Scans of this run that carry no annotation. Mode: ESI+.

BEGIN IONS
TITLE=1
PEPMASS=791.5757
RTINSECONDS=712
117.0919 100
175.1333 80
233.1735 79
679.4622 72
563.3804 67
621.4173 53
447.2928 51
505.3332 49
737.5011 43
438.2888 38
612.4106 38
186.1252 37
583.3916 34
389.2477 34
467.3100 34
157.1228 31
115.0765 29
291.2142 28
525.3502 27
554.3729 23
371.2404 23
699.4771 23
END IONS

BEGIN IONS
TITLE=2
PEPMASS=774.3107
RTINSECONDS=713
175.1337 100
563.3763 54
679.4597 46
233.1742 45
621.4119 42
117.0912 42
505.3330 37
737.5018 32
447.2951 32
173.1163 21
115.0749 21
349.2552 18
483.3639 17
157.1219 16
429.2914 15
389.2490 15
291.2198 15
255.1556 14
619.4155 14
545.3700 14
525.3548 13
367.2667 13
END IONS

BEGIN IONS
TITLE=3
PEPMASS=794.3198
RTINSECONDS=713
175.1326 100
233.1762 85
447.2921 74
117.0911 71
505.3316 71
563.3771 69
737.5021 65
389.2497 60
525.3474 59
554.3691 57
679.4628 53
496.3312 50
641.4352 47
583.3939 46
621.4193 45
409.2667 45
612.4119 44
738.5006 43
641.9391 41
438.2896 41
525.8563 41
554.8740 40
END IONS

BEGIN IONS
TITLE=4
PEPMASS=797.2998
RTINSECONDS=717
505.3334 100
467.3047 92
797.3033 89
583.3947 80
795.5428 70
737.5022 66
496.3260 65
447.2932 59
175.1318 57
563.3775 57
679.4586 53
233.1719 52
438.2863 52
641.4313 52
409.2666 52
612.4108 49
389.2513 49
525.3500 47
621.4187 46
641.9333 45
670.4604 44
757.5194 44
END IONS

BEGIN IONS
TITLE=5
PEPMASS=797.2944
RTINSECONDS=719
797.2971 100
612.4114 64
438.2860 62
467.3085 59
389.2514 58
583.3931 58
505.3399 55
496.3273 55
795.5504 54
525.3530 54
699.4776 51
621.4212 48
679.4608 46
447.2968 46
409.2693 44
496.8299 44
175.1324 43
737.5016 42
554.3724 41
699.9745 38
525.8485 38
186.1228 37
END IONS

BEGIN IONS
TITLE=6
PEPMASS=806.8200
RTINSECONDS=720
175.1332 100
233.1750 88
389.2526 69
117.0911 66
554.3743 59
796.5461 57
665.4421 55
781.5250 55
447.2878 54
737.4967 50
612.9175 46
157.1212 46
438.7940 45
563.3743 45
489.3272 45
721.4951 45
612.4041 42
723.4879 40
679.4542 40
491.3185 40
313.2009 39
757.5109 38
END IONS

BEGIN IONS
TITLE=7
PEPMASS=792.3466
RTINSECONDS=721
175.1338 100
117.0917 97
447.2903 92
233.1745 85
679.4612 84
737.4998 81
621.4159 80
505.3366 66
563.3784 65
438.2881 58
641.4358 57
525.3523 57
467.3099 56
583.3936 55
670.4586 53
612.4135 52
496.3272 50
291.2173 48
554.3734 48
389.2503 44
641.9348 43
612.9112 41
END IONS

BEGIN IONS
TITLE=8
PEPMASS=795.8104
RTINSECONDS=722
612.4114 100
737.4994 98
505.3366 93
467.3097 84
641.4323 78
525.3519 77
554.3681 77
438.2865 75
496.3256 74
175.1322 70
389.2526 70
233.1747 66
447.2949 65
409.2638 65
670.4524 64
583.3904 63
583.8925 62
699.4721 59
679.4604 59
563.3757 55
186.1244 51
621.4187 51
END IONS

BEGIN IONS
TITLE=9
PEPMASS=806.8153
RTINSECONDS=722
175.1344 100
233.1761 79
621.4193 77
583.3944 69
795.5339 56
612.4133 55
554.8817 52
435.2891 52
117.0899 49
563.3753 49
389.2474 48
737.5027 47
431.2799 47
525.3473 47
496.3312 47
679.4608 47
663.4513 47
505.3377 45
692.4659 44
433.2717 44
447.2893 42
692.9697 41
END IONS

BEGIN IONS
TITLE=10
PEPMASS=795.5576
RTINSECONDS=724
467.3098 100
612.4106 96
496.3316 87
525.3510 87
795.5462 86
583.3929 77
447.2935 75
117.0914 75
737.5025 74
380.2463 73
554.3752 72
525.8525 70
438.2887 67
409.2655 65
438.7904 65
641.9387 64
505.3361 63
583.8949 63
554.8713 62
473.9787 58
699.4813 57
670.9581 56
END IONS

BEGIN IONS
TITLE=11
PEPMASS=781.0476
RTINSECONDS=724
496.3309 100
505.3353 95
467.3087 91
554.3702 91
175.1315 91
438.2863 90
447.2948 89
612.4147 85
525.3577 83
670.4554 82
583.3956 82
380.2476 71
699.4729 69
737.5065 65
525.8533 64
641.4339 63
389.2504 61
563.3812 57
233.1763 56
679.4605 56
670.9615 55
728.4984 55
END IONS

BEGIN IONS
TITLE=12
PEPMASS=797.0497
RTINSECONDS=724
797.0469 100
583.3935 23
612.4107 23
641.4321 22
467.3101 20
554.3719 20
670.4567 20
525.3500 19
699.4761 18
795.5430 18
496.3289 17
438.2867 17
737.4998 17
409.2646 16
641.9330 15
583.8943 15
447.2926 14
496.8329 13
612.9174 13
679.4638 13
525.8529 13
505.3331 13
END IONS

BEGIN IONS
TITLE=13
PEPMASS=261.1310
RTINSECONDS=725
261.1303 100
188.0919 5
177.1156 4
202.1465 4
154.0955 4
164.1194 4
219.1217 4
149.1174 3
192.0804 3
109.0774 3
171.0715 3
259.1586 3
121.0648 3
203.1320 3
147.1052 3
176.1102 3
123.0389 3
220.1698 3
END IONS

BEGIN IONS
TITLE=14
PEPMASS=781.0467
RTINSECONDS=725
612.4130 100
583.3888 97
496.3272 95
641.4288 77
525.8493 63
389.2521 60
679.4626 55
467.3034 55
583.8918 54
447.2931 54
496.8282 53
737.4987 51
758.0255 50
380.2437 49
409.2682 48
757.5156 48
621.4184 46
670.4550 46
233.1749 45
117.0917 39
525.3488 39
699.4764 38
END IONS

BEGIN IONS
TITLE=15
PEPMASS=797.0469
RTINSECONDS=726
797.0489 100
525.3480 15
496.3314 14
554.3723 13
641.4351 12
583.3945 11
699.4764 11
467.3074 10
438.2875 10
554.8738 9
670.4537 9
612.4141 9
782.5368 9
612.9151 8
447.2960 8
583.8949 8
728.9996 8
670.9603 7
513.0060 7
737.4989 7
525.8569 7
117.0896 7
END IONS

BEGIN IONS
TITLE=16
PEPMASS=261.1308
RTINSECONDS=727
261.1311 100
161.0963 10
127.0672 8
162.0954 8
151.0768 7
146.0689 6
202.1485 6
137.1080 6
191.0021 5
178.1588 5
173.1125 5
190.1716 5
192.0733 5
188.1262 5
138.0998 5
149.1080 4
189.1205 4
202.0707 4
202.0889 4
168.0805 4
158.0669 4
179.1274 4
END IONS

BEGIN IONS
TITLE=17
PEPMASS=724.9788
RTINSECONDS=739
701.9612 100
703.9611 44
683.9528 20
702.9622 15
711.9587 12
681.9578 12
582.0173 9
685.9517 6
713.9607 6
602.0238 5
704.9592 4
684.9572 3
724.9771 3
END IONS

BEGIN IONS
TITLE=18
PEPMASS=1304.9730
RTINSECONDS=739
701.9613 100
703.9585 38
1304.9752 21
683.9517 20
702.9632 14
685.9515 10
711.9566 10
704.9689 5
713.9514 4
END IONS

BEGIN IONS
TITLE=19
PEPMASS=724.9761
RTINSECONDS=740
701.9612 100
703.9583 42
683.9481 24
702.9639 19
711.9563 12
582.0187 10
681.9575 9
602.0252 7
685.9478 7
637.9497 5
724.9810 5
713.9547 4
684.9585 4
704.9581 4
712.9587 3
END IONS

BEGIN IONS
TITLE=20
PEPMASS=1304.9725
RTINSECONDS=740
701.9626 100
703.9586 38
683.9513 20
1304.9763 18
702.9648 14
711.9556 11
685.9500 6
704.9623 5
684.9574 3
713.9589 3
END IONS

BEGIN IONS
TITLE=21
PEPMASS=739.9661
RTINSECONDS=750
677.9622 100
695.9719 75
721.9540 67
739.9693 67
602.0219 65
540.0093 44
678.9636 23
622.0340 21
603.0179 19
722.9633 15
737.9665 14
520.0015 13
598.0098 13
518.0058 12
564.0281 11
458.9933 11
647.9451 10
694.9658 8
541.0119 8
502.0068 8
696.9877 8
670.6017 8
END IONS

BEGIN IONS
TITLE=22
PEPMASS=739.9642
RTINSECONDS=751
677.9623 100
695.9771 98
739.9658 59
721.9508 55
602.0215 51
678.9627 34
540.0043 31
622.0346 24
722.9641 17
719.9681 16
693.9641 16
696.9846 15
502.0105 15
679.9683 14
701.9535 12
655.9507 11
415.9832 11
666.9623 10
647.9688 9
541.0011 9
676.9705 9
675.9651 9
END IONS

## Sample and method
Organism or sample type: Mus musculus
Acquired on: impact
Health: healthy
Method: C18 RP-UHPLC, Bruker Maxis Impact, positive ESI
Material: caecum tissue
Extract: methanol-water (1:1)
Study: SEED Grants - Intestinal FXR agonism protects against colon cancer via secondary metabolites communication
